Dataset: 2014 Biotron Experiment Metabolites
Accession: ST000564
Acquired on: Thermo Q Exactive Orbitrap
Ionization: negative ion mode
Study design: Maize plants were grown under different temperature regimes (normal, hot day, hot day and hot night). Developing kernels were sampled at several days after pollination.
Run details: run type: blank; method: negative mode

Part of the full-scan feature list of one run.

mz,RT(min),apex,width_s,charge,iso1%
346.9940,12.53,2.6e4,4,-,-
96.9597,12.54,1.7e5,2,-,-
89.0240,12.55,1.6e5,31,-,-
314.2415,12.55,3.6e4,17,-,-
358.2597,12.56,3.3e4,6,-,-
385.9382,12.56,2.6e4,142,-,-
224.1655,12.56,2.0e4,5,-,-
111.0199,12.56,1.2e5,146,-,-
90.9938,12.56,4.9e4,11,-,-
316.2573,12.56,2.8e4,9,-,-
140.9861,12.57,1.2e5,2,-,-
314.9880,12.58,2.8e4,5,-,-
291.1715,12.59,2.8e4,5,-,-
485.1786,12.59,1.5e4,5,-,-
123.0200,12.60,1.7e4,37,-,-
211.1337,12.60,1.6e4,9,-,-
271.1915,12.61,5.0e4,7,1,17
656.8848,12.61,1.8e4,6,-,-
183.9917,12.61,3.4e4,134,-,-
245.1756,12.61,2.3e4,12,-,-
327.2178,12.62,9.1e4,10,1,21
481.0419,12.62,4.5e4,5,1,31
112.9598,12.62,2.3e4,6,-,-
395.2049,12.62,1.8e4,7,-,-
96.9597,12.63,1.7e5,7,-,-
377.1583,12.63,3.8e4,5,1,30
356.2440,12.63,1.7e4,4,-,-
75.0081,12.64,5.9e4,12,-,-
249.1494,12.65,6.1e4,5,1,16
91.0127,12.65,5.9e4,15,-,-
140.9861,12.66,1.2e5,5,-,-
113.0170,12.66,4.9e4,6,-,-
91.0259,12.66,3.3e4,2,-,-
159.0298,12.66,1.6e4,5,-,-
201.1492,12.67,2.8e4,10,-,-
413.1425,12.67,2.4e4,4,-,-
91.0214,12.67,1.6e4,12,-,-
93.0075,12.67,1.1e5,40,-,-
241.1444,12.67,2.4e4,6,-,-
301.2378,12.68,2.0e4,5,-,-
325.2020,12.68,2.8e4,8,-,-
285.2068,12.69,1.2e5,8,1,18
162.0771,12.69,1.5e4,5,-,-
126.0195,12.70,2.0e4,3,-,-
307.1159,12.72,9.4e4,5,-,-
195.1389,12.72,3.2e4,4,-,-
353.1944,12.72,2.5e4,9,-,-
375.1036,12.72,1.7e4,5,-,-
96.9597,12.73,1.6e5,8,-,-
112.9822,12.73,1.2e5,93,-,-
197.9628,12.73,4.9e4,303,-,-
415.3168,12.73,2.0e4,6,-,-
112.8600,12.73,2.0e4,29,-,-
87.0082,12.74,1.4e5,34,-,-
193.0868,12.74,2.4e4,7,-,-
112.9602,12.74,2.3e4,4,-,-
111.0312,12.74,1.5e4,18,-,-
159.9790,12.74,1.6e4,3,-,-
119.9469,12.75,1.5e4,13,-,-
317.9512,12.76,6.0e4,297,-,-
140.9861,12.78,1.3e5,8,-,-
215.1651,12.78,4.6e4,5,-,-
379.1731,12.78,3.5e4,5,1,26
112.9724,12.78,6.8e4,6,-,-
894.5476,12.78,1.8e4,6,-,-
113.0111,12.79,2.5e4,12,-,-
90.9812,12.79,2.1e4,8,-,-
401.1549,12.79,2.0e4,4,-,-
112.9596,12.79,2.0e4,8,-,-
537.0974,12.79,1.8e4,5,-,-
91.0260,12.80,3.3e4,16,-,-
346.9940,12.80,2.6e4,5,-,-
78.9584,12.80,2.3e4,37,-,-
239.1649,12.80,1.7e4,3,-,-
283.1912,12.80,1.7e4,3,-,-
138.0309,12.80,1.5e4,9,-,-
469.1099,12.81,4.5e4,6,-,-
401.1226,12.81,1.2e5,5,1,18
197.1182,12.81,2.8e4,5,-,-
335.1305,12.81,1.9e4,7,-,-
395.1048,12.81,1.6e4,4,-,-
113.0241,12.83,3.2e4,12,-,-
334.1389,12.83,6.0e4,6,-,-
323.1064,12.83,2.0e4,6,-,-
426.9231,12.84,1.5e4,5,-,-
405.1055,12.84,1.9e4,26,-,-
132.9917,12.84,1.6e4,21,-,-
388.3070,12.85,2.9e4,4,-,-
96.9597,12.86,1.5e5,9,-,-
287.2229,12.86,7.4e4,6,-,-
75.0081,12.86,5.2e4,9,-,-
113.0166,12.86,4.5e4,13,-,-
429.1497,12.86,1.6e5,5,1,25
271.1915,12.86,3.8e4,5,-,-
329.1523,12.86,2.0e4,4,-,-
497.1385,12.87,5.9e4,4,1,20
351.1338,12.87,2.5e4,4,-,-
565.1242,12.87,1.9e4,4,-,-
355.2099,12.87,1.6e4,6,-,-
419.1217,12.87,1.5e4,5,-,-
140.9861,12.88,1.2e5,5,-,-
254.0435,12.88,1.7e4,9,-,-
451.2288,12.88,6.3e4,4,1,22
288.2259,12.88,1.7e4,3,-,-
383.2408,12.89,1.9e5,5,-,-
519.2165,12.90,2.2e4,4,-,-
379.2094,12.90,3.9e4,9,-,-
138.0309,12.90,1.6e4,9,-,-
285.2068,12.91,1.0e5,6,-,-
384.2443,12.91,3.9e4,5,-,-
140.9861,12.91,1.3e5,2,-,-
313.0784,12.91,2.3e4,3,-,-
112.9546,12.92,4.3e4,6,-,-
255.1235,12.92,2.7e4,5,-,-
305.1754,12.92,2.0e4,4,-,-
311.2227,12.93,1.8e5,12,-,-
112.8601,12.93,1.8e4,5,-,-
430.9728,12.93,4.6e4,12,-,-
286.2100,12.93,1.9e4,5,-,-
270.1345,12.94,9.5e4,38,-,-
358.2599,12.94,7.5e4,5,1,20
301.2379,12.94,2.9e4,5,-,-
353.1945,12.94,2.0e4,7,-,-
238.0718,12.94,2.3e4,5,-,-
138.9876,12.95,1.5e4,3,-,-
90.9800,12.97,3.2e4,16,-,-
98.9649,12.97,1.5e4,5,-,-
113.0117,12.97,2.4e4,4,-,-
297.1527,12.98,6.2e4,9,-,-
214.0508,12.98,6.1e4,5,-,-
282.0664,12.98,3.0e4,6,-,-
112.9603,12.98,2.0e4,9,-,-
113.0178,12.99,4.4e4,5,-,-
112.9591,12.99,1.9e4,6,-,-
90.9933,12.99,3.7e4,2,-,-
476.2779,13.00,2.1e4,5,-,-
93.0075,13.00,1.0e5,19,-,-
98.9555,13.00,7.7e4,87,-,-
91.0270,13.01,2.0e4,2,-,-
96.9597,13.01,1.5e5,4,-,-
249.1494,13.01,5.5e4,5,-,-
191.9319,13.01,1.5e4,9,-,-
75.0081,13.02,5.2e4,4,-,-
337.1188,13.02,4.6e4,36,-,-
118.9266,13.02,2.5e4,80,-,-
113.0106,13.02,2.3e4,14,-,-
231.1390,13.02,2.3e4,5,-,-
388.3065,13.02,1.7e4,3,-,-
140.9861,13.03,1.4e5,2,-,-
249.1130,13.03,3.9e4,4,-,-
277.1438,13.03,8.2e4,9,-,-
113.0164,13.03,4.3e4,7,-,-
112.9533,13.04,4.8e4,7,-,-
90.9799,13.04,3.2e4,6,-,-
339.2536,13.04,1.6e4,3,-,-
278.1475,13.05,1.9e4,5,-,-
211.1336,13.05,1.7e4,5,-,-
263.1650,13.07,1.0e5,5,1,17
451.2288,13.07,8.4e4,4,-,-
90.9936,13.07,4.8e4,9,-,-
90.9809,13.07,2.9e4,4,-,-
519.2163,13.07,2.4e4,5,-,-
351.2305,13.07,1.6e4,6,-,-
96.9597,13.08,1.5e5,2,-,-
179.1075,13.08,2.3e4,6,-,-
123.0087,13.08,1.9e4,7,-,-
483.2726,13.08,1.6e4,9,-,-
295.1550,13.09,1.1e5,5,-,-
303.0263,13.09,3.0e4,4,-,-
363.1427,13.09,2.2e4,5,-,-
180.0788,13.09,1.5e4,1,-,-
111.0199,13.10,1.4e5,43,-,-
452.2326,13.10,1.9e4,5,-,-
299.2223,13.10,1.6e4,5,-,-
96.9597,13.10,1.4e5,1,-,-
301.2378,13.10,2.7e4,3,-,-
296.1579,13.10,1.9e4,4,-,-
305.0221,13.10,1.8e4,4,-,-
140.9861,13.11,1.3e5,2,-,-
505.1509,13.11,4.3e4,32,-,-
91.0260,13.11,3.2e4,5,-,-
307.1907,13.11,1.6e4,4,-,-
113.0171,13.12,4.8e4,5,-,-
91.0125,13.12,5.6e4,9,-,-
100.9333,13.13,6.3e4,194,-,-
321.1738,13.13,1.8e4,7,-,-
89.0240,13.13,1.6e5,35,-,-
112.9595,13.13,2.1e4,5,-,-
193.9070,13.13,1.7e4,7,-,-
110.0247,13.14,2.3e4,9,-,-
140.9861,13.15,1.3e5,3,-,-
145.9235,13.16,1.6e4,4,-,-
279.1636,13.16,2.6e4,6,-,-
229.9971,13.16,1.5e4,3,-,-
396.9906,13.17,2.8e4,5,-,-
110.0106,13.17,1.6e4,13,-,-
140.9861,13.18,1.4e5,2,-,-
325.2020,13.19,2.0e4,26,-,-
314.2413,13.21,3.0e4,5,-,-
87.0082,13.21,1.4e5,11,-,-
381.2259,13.21,2.8e4,5,-,-
90.9849,13.21,1.6e4,7,-,-
98.9649,13.21,1.6e4,3,-,-
447.1973,13.22,1.7e4,2,-,-
283.1914,13.23,2.5e4,8,-,-
564.3311,13.23,2.4e4,5,-,-
91.0932,13.23,1.6e4,12,-,-
377.1611,13.23,9.7e4,5,1,17
91.0126,13.24,4.8e4,14,-,-
112.9547,13.24,3.8e4,5,-,-
445.1495,13.24,2.7e4,4,-,-
361.1636,13.25,7.5e4,6,1,27
113.0168,13.25,4.9e4,4,-,-
91.0258,13.25,3.2e4,5,-,-
429.1498,13.25,2.9e4,5,-,-
113.0114,13.25,2.1e4,10,-,-
91.0214,13.25,1.6e4,8,-,-
112.9723,13.25,6.1e4,4,-,-
339.1811,13.25,2.1e4,6,-,-
138.0196,13.26,1.5e4,6,-,-
96.9597,13.26,1.5e5,4,-,-
140.9861,13.26,1.4e5,5,-,-
285.2068,13.26,6.9e4,6,1,17
112.9601,13.26,2.5e4,10,-,-
353.1944,13.27,1.5e4,3,-,-
821.5424,13.28,7.6e4,79,-,-
270.0955,13.28,2.0e4,4,-,-
199.1337,13.28,1.7e4,6,-,-
426.9236,13.28,1.6e4,3,-,-
269.2117,13.28,1.6e4,5,-,-
312.2262,13.29,4.3e4,15,-,-
271.2275,13.29,3.6e4,19,-,-
334.0908,13.29,2.2e4,4,-,-
190.9914,13.29,1.6e4,2,-,-
266.1028,13.29,1.4e5,5,1,17
87.0082,13.29,1.2e5,4,-,-
292.0798,13.29,2.5e4,5,-,-
90.9932,13.30,3.9e4,5,-,-
371.2438,13.31,2.2e4,5,-,-
223.1339,13.31,2.3e4,5,-,-
171.9470,13.31,1.6e4,13,-,-
140.9861,13.32,1.4e5,2,-,-
140.9861,13.34,1.3e5,2,-,-
113.0177,13.34,4.5e4,12,-,-
91.0266,13.34,2.9e4,6,-,-
311.1683,13.34,1.8e5,17,-,-
75.0081,13.34,5.2e4,32,-,-
253.1805,13.34,1.7e4,7,-,-
92.9276,13.34,1.5e4,11,-,-
279.1634,13.35,1.0e5,6,-,-
129.0194,13.35,3.5e4,267,-,-
345.1681,13.35,2.1e4,4,-,-
656.8849,13.35,1.8e4,25,-,-
98.9555,13.35,7.7e4,17,-,-
239.0672,13.35,2.9e4,5,-,-
485.1788,13.35,1.7e4,6,-,-
277.1807,13.36,6.0e4,5,1,19
413.1554,13.36,4.6e4,4,1,25
356.2438,13.36,3.2e4,4,-,-
275.1688,13.36,2.3e4,12,-,-
367.1498,13.36,1.9e4,4,-,-
312.1717,13.37,3.3e4,16,-,-
379.1554,13.37,3.0e4,15,-,-
381.2258,13.38,4.0e4,7,1,25
264.9343,13.38,1.8e4,20,-,-
280.1669,13.38,1.7e4,5,-,-
112.9603,13.38,2.1e4,5,-,-
295.2272,13.39,3.6e4,14,1,27
87.0082,13.39,1.2e5,10,-,-
421.1877,13.39,5.1e4,5,1,21
262.0690,13.39,5.0e4,5,-,-
489.1747,13.39,1.7e4,2,-,-
218.9634,13.39,1.5e4,4,-,-
308.0753,13.40,5.2e4,5,1,11
822.5441,13.40,4.5e4,59,-,-
389.1722,13.40,4.3e4,4,1,26
449.2128,13.40,1.5e4,5,-,-
140.9861,13.41,1.5e5,4,-,-
112.9722,13.41,6.6e4,5,-,-
195.0794,13.41,1.9e4,4,-,-
112.9545,13.41,4.4e4,5,-,-
119.0249,13.41,1.9e4,9,-,-
229.1809,13.41,1.7e4,6,-,-
140.9861,13.43,1.3e5,1,-,-
113.0110,13.43,2.3e4,7,-,-
91.0216,13.43,1.7e4,2,-,-
588.8966,13.45,3.9e4,190,-,-
465.2142,13.46,3.0e4,5,-,-
99.9254,13.46,1.5e4,6,-,-
243.1963,13.46,1.5e4,5,-,-
112.9724,13.47,6.6e4,2,-,-
96.9597,13.47,1.3e5,12,-,-
211.1335,13.47,2.9e4,6,-,-
93.0075,13.48,9.9e4,21,-,-
90.9937,13.48,4.4e4,11,-,-
376.9033,13.48,1.7e4,9,-,-
421.2259,13.49,2.7e4,5,-,-
426.9235,13.50,1.8e4,3,-,-
441.2533,13.51,1.0e5,4,1,22
485.2790,13.53,4.2e4,4,1,27
112.9598,13.53,2.4e4,3,-,-
509.2402,13.53,1.6e4,3,-,-
140.9861,13.53,1.6e5,6,-,-
87.0082,13.53,1.2e5,14,-,-
187.9416,13.53,1.8e4,9,-,-
300.1238,13.54,3.7e4,5,1,27
529.3053,13.54,2.2e4,5,-,-
129.0558,13.54,1.8e4,7,-,-
144.9771,13.54,4.6e4,59,-,-
91.0126,13.56,4.5e4,14,-,-
299.2223,13.56,2.3e4,6,-,-
113.0103,13.56,2.1e4,7,-,-
112.9534,13.57,4.8e4,11,-,-
90.9800,13.57,3.1e4,8,-,-
112.8600,13.57,1.7e4,26,-,-
480.9694,13.58,3.0e4,12,-,-
544.9668,13.58,1.6e5,15,1,16
89.0240,13.58,1.6e5,10,-,-
193.9070,13.58,1.8e4,6,-,-
275.1651,13.59,1.9e4,4,-,-
293.1396,13.59,1.6e4,4,-,-
113.0166,13.60,4.6e4,9,-,-
91.0259,13.60,2.9e4,5,-,-
125.0242,13.61,1.9e4,40,-,-
269.2121,13.61,6.6e4,6,1,23
115.9204,13.61,3.4e4,57,-,-
337.1996,13.61,1.5e4,3,-,-
112.9541,13.63,4.4e4,4,-,-
377.1943,13.63,2.2e4,8,-,-
416.3379,13.63,3.7e4,4,1,38
283.1913,13.63,3.6e4,6,-,-
140.9861,13.64,1.5e5,3,-,-
96.9597,13.64,1.3e5,8,-,-
413.1197,13.64,3.6e4,5,-,-
270.2073,13.64,1.6e4,5,-,-
481.1066,13.64,1.5e4,3,-,-
309.2067,13.65,1.2e5,16,1,20
146.9610,13.65,2.8e4,26,-,-
446.9881,13.65,1.6e4,7,-,-
405.0622,13.65,1.5e4,5,-,-
112.9546,13.66,3.7e4,1,-,-
345.1316,13.66,1.3e5,5,1,22
113.0172,13.67,4.5e4,10,-,-
343.2850,13.67,2.6e4,5,-,-
989.6418,13.67,1.6e4,5,-,-
327.1968,13.67,8.4e4,5,1,23
379.2097,13.67,1.6e4,6,-,-
140.9861,13.69,1.5e5,3,-,-
112.9605,13.69,2.0e4,2,-,-
788.5822,13.69,2.0e4,4,-,-
193.9069,13.69,1.6e4,7,-,-
94.9946,13.70,1.5e4,7,-,-
190.0156,13.70,2.9e4,7,-,-
247.1335,13.71,7.0e4,5,-,-
113.0111,13.71,2.2e4,17,-,-
96.9597,13.72,1.2e5,4,-,-
113.0187,13.72,1.7e4,3,-,-
254.0434,13.72,2.3e4,15,-,-
112.9533,13.73,4.7e4,6,-,-
173.9260,13.73,4.4e4,231,-,-
90.9799,13.73,2.9e4,6,-,-
298.2464,13.73,2.3e4,6,-,-
239.0671,13.73,1.5e4,3,-,-
112.9723,13.74,6.2e4,9,-,-
90.9936,13.74,3.9e4,9,-,-
259.0354,13.75,7.9e4,5,1,17
140.9861,13.75,1.5e5,4,-,-
323.1897,13.76,4.8e4,5,-,-
91.0261,13.76,2.8e4,10,-,-
87.0082,13.78,1.2e5,23,-,-
143.0348,13.78,2.0e4,10,-,-
267.1962,13.78,1.8e4,13,-,-
256.0980,13.79,5.4e4,5,1,21
93.0075,13.79,9.7e4,18,-,-
180.0789,13.79,1.5e4,7,-,-
140.9861,13.80,1.5e5,2,-,-
337.1512,13.80,1.7e4,4,-,-
142.9960,13.81,5.2e4,203,-,-
449.2128,13.81,1.8e4,5,-,-
140.9861,13.82,1.5e5,6,-,-
381.2257,13.82,6.2e4,6,-,-
112.9548,13.82,3.3e4,3,-,-
90.9810,13.82,2.4e4,11,-,-
113.0104,13.82,1.6e4,6,-,-
165.0192,13.84,2.1e4,31,-,-
98.9554,13.84,8.7e4,26,-,-
416.3380,13.85,1.9e4,5,-,-
412.0355,13.86,3.3e4,6,-,-
112.9602,13.86,2.2e4,10,-,-
91.0272,13.86,1.8e4,2,-,-
399.0072,13.87,5.9e4,7,1,19
426.0263,13.87,2.8e4,7,-,-
477.0241,13.88,1.2e5,7,-,-
363.0311,13.88,9.2e4,7,1,16
298.2464,13.88,3.6e4,6,-,-
453.0632,13.88,2.0e4,7,-,-
222.0771,13.88,7.3e4,5,1,12
401.0041,13.90,2.9e4,6,-,-
343.0247,13.90,2.6e4,6,-,-
271.2275,13.90,2.5e4,4,-,-
